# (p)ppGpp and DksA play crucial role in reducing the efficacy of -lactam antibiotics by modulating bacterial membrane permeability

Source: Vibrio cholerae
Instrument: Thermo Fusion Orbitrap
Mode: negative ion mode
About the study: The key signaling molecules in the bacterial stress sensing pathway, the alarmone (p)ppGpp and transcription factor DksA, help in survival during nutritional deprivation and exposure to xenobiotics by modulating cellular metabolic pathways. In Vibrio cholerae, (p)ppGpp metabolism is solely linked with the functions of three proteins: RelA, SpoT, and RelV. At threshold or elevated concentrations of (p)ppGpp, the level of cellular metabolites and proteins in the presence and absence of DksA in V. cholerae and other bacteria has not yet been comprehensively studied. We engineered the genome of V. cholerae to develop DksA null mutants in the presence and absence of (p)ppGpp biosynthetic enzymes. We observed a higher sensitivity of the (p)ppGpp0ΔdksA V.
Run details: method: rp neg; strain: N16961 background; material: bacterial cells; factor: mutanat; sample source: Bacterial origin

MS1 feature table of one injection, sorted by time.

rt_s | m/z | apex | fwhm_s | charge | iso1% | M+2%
76 | 311.0986 | 2.6e4 | 7 | - | - | -
76 | 188.9492 | 1.9e4 | 7 | - | - | -
76 | 204.9935 | 1.9e4 | 7 | - | - | -
76 | 283.9294 | 1.7e4 | 9 | - | - | -
76 | 229.9525 | 1.7e4 | 7 | - | - | -
76 | 171.9468 | 1.3e4 | 7 | - | - | -
76 | 301.9346 | 1.1e4 | 9 | - | - | -
76 | 486.9841 | 5.1e3 | 14 | - | - | -
76 | 349.0637 | 4.5e3 | 11 | - | - | -
76 | 274.0935 | 4.3e3 | 11 | - | - | -
76 | 259.0187 | 3.8e3 | 12 | - | - | -
76 | 466.0055 | 3.7e3 | 14 | - | - | -
77 | 218.9824 | 2.1e4 | 9 | - | - | -
77 | 223.9180 | 1.7e4 | 7 | - | - | -
77 | 99.9256 | 1.2e4 | 87 | - | - | -
77 | 216.0707 | 1.2e4 | 14 | - | - | -
77 | 114.0195 | 8.0e3 | 12 | - | - | -
77 | 715.1012 | 7.5e3 | 14 | - | - | -
77 | 521.1042 | 6.6e3 | 7 | - | - | -
77 | 499.0209 | 6.1e3 | 14 | - | - | -
77 | 193.0354 | 5.1e3 | 27 | - | - | -
77 | 135.0303 | 4.6e3 | 23 | - | - | -
77 | 273.9661 | 4.2e3 | 9 | - | - | -
79 | 234.0620 | 2.4e4 | 16 | - | - | -
79 | 134.8660 | 1.5e4 | 28 | - | - | -
79 | 185.0567 | 8.9e3 | 12 | - | - | -
79 | 117.9357 | 5.4e3 | 30 | - | - | -
81 | 137.0355 | 2.1e4 | 14 | - | - | -
81 | 148.0436 | 1.8e4 | 9 | - | - | -
81 | 118.0508 | 1.8e4 | 12 | - | - | -
81 | 130.0508 | 1.4e4 | 48 | - | - | -
81 | 198.9364 | 1.3e4 | 76 | - | - | -
81 | 298.0700 | 1.1e4 | 9 | - | - | -
81 | 218.0671 | 9.2e3 | 12 | - | - | -
81 | 292.9663 | 8.5e3 | 7 | - | - | -
81 | 490.8175 | 8.2e3 | 50 | - | - | -
81 | 700.0781 | 7.6e3 | 11 | - | - | -
81 | 328.0588 | 7.4e3 | 11 | - | - | -
81 | 118.9326 | 5.9e3 | 39 | - | - | -
81 | 211.9145 | 5.9e3 | 65 | - | - | -
81 | 240.0490 | 5.6e3 | 12 | - | - | -
81 | 214.8926 | 5.0e3 | 46 | - | - | -
83 | 114.9339 | 2.9e4 | 129 | - | - | -
83 | 134.8647 | 2.6e4 | 28 | - | - | -
83 | 179.9833 | 2.5e4 | 7 | - | - | -
83 | 136.8630 | 1.2e4 | 28 | - | - | -
83 | 237.9304 | 1.1e4 | 156 | - | - | -
83 | 240.9241 | 9.3e3 | 7 | - | - | -
83 | 262.0933 | 5.7e3 | 11 | - | - | -
83 | 144.9432 | 5.5e3 | 108 | - | - | -
83 | 327.8593 | 4.5e3 | 50 | - | - | -
83 | 235.9088 | 4.0e3 | 19 | - | - | -
83 | 150.9343 | 3.7e3 | 25 | - | - | -
85 | 344.8747 | 3.2e4 | 7 | - | - | -
85 | 282.8664 | 3.0e4 | 7 | - | - | -
85 | 284.8635 | 2.7e4 | 7 | - | - | -
85 | 292.8953 | 2.5e4 | 7 | - | - | -
85 | 267.0389 | 2.3e4 | 7 | - | - | -
85 | 284.9579 | 2.2e4 | 7 | - | - | -
85 | 384.0329 | 2.1e4 | 23 | - | - | -
85 | 267.9552 | 2.0e4 | 7 | - | - | -
85 | 224.9214 | 2.0e4 | 173 | - | - | -
85 | 294.8923 | 1.6e4 | 7 | - | - | -
85 | 257.9998 | 1.6e4 | 7 | - | - | -
85 | 269.9556 | 1.5e4 | 7 | - | - | -
85 | 251.9828 | 1.3e4 | 7 | - | - | -
85 | 256.0045 | 1.2e4 | 7 | - | - | -
85 | 303.9359 | 1.2e4 | 7 | - | - | -
85 | 209.9190 | 1.1e4 | 71 | - | - | -
85 | 333.9819 | 1.1e4 | 7 | - | - | -
85 | 232.8588 | 1.0e4 | 51 | - | - | -
85 | 302.9240 | 1.0e4 | 7 | - | - | -
85 | 352.9065 | 9.5e3 | 7 | - | - | -
85 | 363.0351 | 9.4e3 | 23 | - | - | -
85 | 221.9501 | 8.9e3 | 7 | - | - | -
85 | 286.8605 | 8.5e3 | 7 | - | - | -
85 | 380.9402 | 8.4e3 | 7 | - | - | -
85 | 166.0508 | 8.1e3 | 12 | - | - | -
85 | 283.9995 | 7.0e3 | 7 | - | - | -
85 | 430.0383 | 6.8e3 | 23 | - | - | -
85 | 311.8520 | 5.3e3 | 67 | - | - | -
85 | 171.1026 | 4.8e3 | 23 | - | - | -
85 | 126.8808 | 4.8e3 | 27 | - | - | -
85 | 309.8797 | 4.7e3 | 11 | - | - | -
85 | 452.0204 | 4.6e3 | 9 | - | - | -
85 | 153.8999 | 4.2e3 | 18 | - | - | -
85 | 199.0976 | 3.7e3 | 14 | - | - | -
86 | 215.0174 | 8.9e3 | 9 | - | - | -
86 | 209.9354 | 6.1e3 | 120 | - | - | -
86 | 506.9735 | 6.0e3 | 9 | - | - | -
86 | 236.9993 | 5.8e3 | 7 | - | - | -
86 | 147.9628 | 5.5e3 | 23 | - | - | -
86 | 168.8362 | 4.6e3 | 23 | - | - | -
88 | 102.9486 | 1.1e4 | 76 | - | - | -
88 | 262.9119 | 5.9e3 | 73 | - | - | -
88 | 199.8868 | 4.7e3 | 23 | - | - | -
88 | 161.9135 | 4.6e3 | 30 | - | - | -
88 | 283.9134 | 4.4e3 | 39 | - | - | -
90 | 245.9470 | 2.3e4 | 16 | - | - | -
90 | 156.0301 | 1.9e4 | 14 | - | - | -
